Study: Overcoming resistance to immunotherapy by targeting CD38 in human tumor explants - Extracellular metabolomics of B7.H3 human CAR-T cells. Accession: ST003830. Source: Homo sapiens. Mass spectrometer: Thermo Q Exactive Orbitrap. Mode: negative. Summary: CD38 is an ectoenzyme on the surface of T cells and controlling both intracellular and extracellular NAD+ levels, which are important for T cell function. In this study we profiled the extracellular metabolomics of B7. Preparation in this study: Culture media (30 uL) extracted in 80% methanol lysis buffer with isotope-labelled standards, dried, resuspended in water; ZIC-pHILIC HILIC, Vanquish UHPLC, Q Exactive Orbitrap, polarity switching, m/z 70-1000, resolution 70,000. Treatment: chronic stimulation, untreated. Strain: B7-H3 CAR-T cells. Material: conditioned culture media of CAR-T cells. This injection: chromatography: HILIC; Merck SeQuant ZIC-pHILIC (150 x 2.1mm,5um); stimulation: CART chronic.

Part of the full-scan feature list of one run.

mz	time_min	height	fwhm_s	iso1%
159.066	7.27	2.1e6	8	-
199.024	7.27	2.0e6	11	-
116.076	7.27	1.2e6	14	-
245.030	7.27	1.1e6	18	-
116.075	7.27	1.0e6	11	-
278.062	7.27	9.2e5	8	-
205.035	7.27	4.8e5	11	-
339.104	7.27	4.7e5	9	-
319.040	7.27	4.4e5	9	-
115.076	7.27	4.2e5	13	-
292.067	7.27	3.7e5	13	-
197.045	7.27	3.0e5	9	-
427.133	7.27	2.7e5	7	-
304.067	7.29	1.1e6	11	18
114.050	7.29	4.3e5	11	-
200.020	7.29	3.6e5	9	-
214.021	7.31	2.1e6	8	-
254.015	7.31	2.0e6	13	-
236.004	7.31	5.5e5	10	-
173.056	7.31	5.1e5	11	-
241.035	7.31	3.9e5	14	-
115.003	7.33	2.5e6	5	-
86.025	7.33	1.2e6	13	-
152.023	7.33	1.1e6	9	-
255.232	7.33	1.0e6	82	-
108.020	7.33	6.0e5	9	-
186.040	7.33	3.4e5	15	-
280.068	7.33	3.1e5	7	-
89.021	7.33	2.9e5	9	-
161.009	7.35	1.7e6	10	-
170.997	7.35	1.4e6	10	-
114.059	7.35	1.0e6	14	10
319.067	7.35	9.6e5	14	-
100.985	7.35	9.1e5	75	-
212.004	7.35	4.5e5	7	-
114.061	7.35	4.1e5	13	-
187.097	7.35	4.0e5	15	-
114.062	7.35	2.8e5	10	-
152.995	7.37	1.0e6	9	-
263.040	7.37	8.6e5	20	-
311.040	7.37	7.5e5	28	25
244.046	7.37	4.8e5	18	-
266.029	7.37	4.3e5	8	-
145.050	7.37	3.6e5	13	-
177.999	7.37	3.3e5	7	-
89.027	7.37	3.2e5	9	-
135.030	7.37	3.1e5	11	-
148.043	7.39	1.1e6	6	-
156.077	7.39	7.8e5	13	-
278.938	7.39	7.6e5	7	-
130.998	7.39	3.1e5	8	-
333.091	7.39	3.0e5	8	-
343.053	7.39	2.9e5	9	-
227.067	7.41	7.6e5	26	-
215.837	7.41	3.8e5	9	-
203.056	7.41	3.7e5	13	-
157.123	7.41	3.6e5	78	-
391.088	7.41	3.4e5	25	-
181.025	7.41	2.9e5	10	-
239.140	7.41	2.7e5	46	-
391.032	7.43	9.3e5	9	16
361.077	7.43	4.0e5	18	-
318.931	7.43	3.0e5	8	-
166.054	7.47	1.4e6	75	-
228.051	7.47	1.2e6	14	11
107.036	7.47	5.7e5	8	-
182.045	7.47	3.6e5	20	-
390.981	7.47	3.4e5	12	-
293.996	7.49	1.2e6	15	-
461.074	7.49	1.0e6	15	16
371.974	7.49	9.5e5	13	-
255.062	7.49	9.2e5	15	-
187.108	7.49	7.2e5	12	-
359.062	7.49	6.6e5	31	-
350.078	7.49	5.1e5	12	-
251.003	7.49	4.5e5	14	-
450.947	7.49	2.9e5	9	-
351.074	7.50	1.9e6	10	13
303.035	7.50	1.1e6	36	14
148.043	7.50	8.3e5	5	-
207.050	7.50	4.4e5	22	-
246.081	7.50	3.0e5	16	-
469.083	7.52	4.9e5	17	-
465.105	7.52	4.3e5	9	-
453.088	7.54	7.9e5	17	18
255.034	7.54	6.9e5	13	-
194.905	7.54	4.4e5	28	-
201.004	7.54	4.4e5	14	-
294.179	7.54	3.1e5	60	-
243.014	7.54	3.0e5	25	-
311.024	7.54	2.9e5	16	-
183.077	7.54	2.8e5	24	-
420.119	7.56	1.2e6	9	-
243.050	7.56	1.0e6	13	-
287.040	7.56	7.6e5	20	-
311.115	7.56	6.9e5	8	-
169.014	7.56	6.7e5	18	-
333.012	7.56	6.1e5	10	-
198.954	7.56	5.5e5	35	-
340.052	7.56	5.1e5	14	-
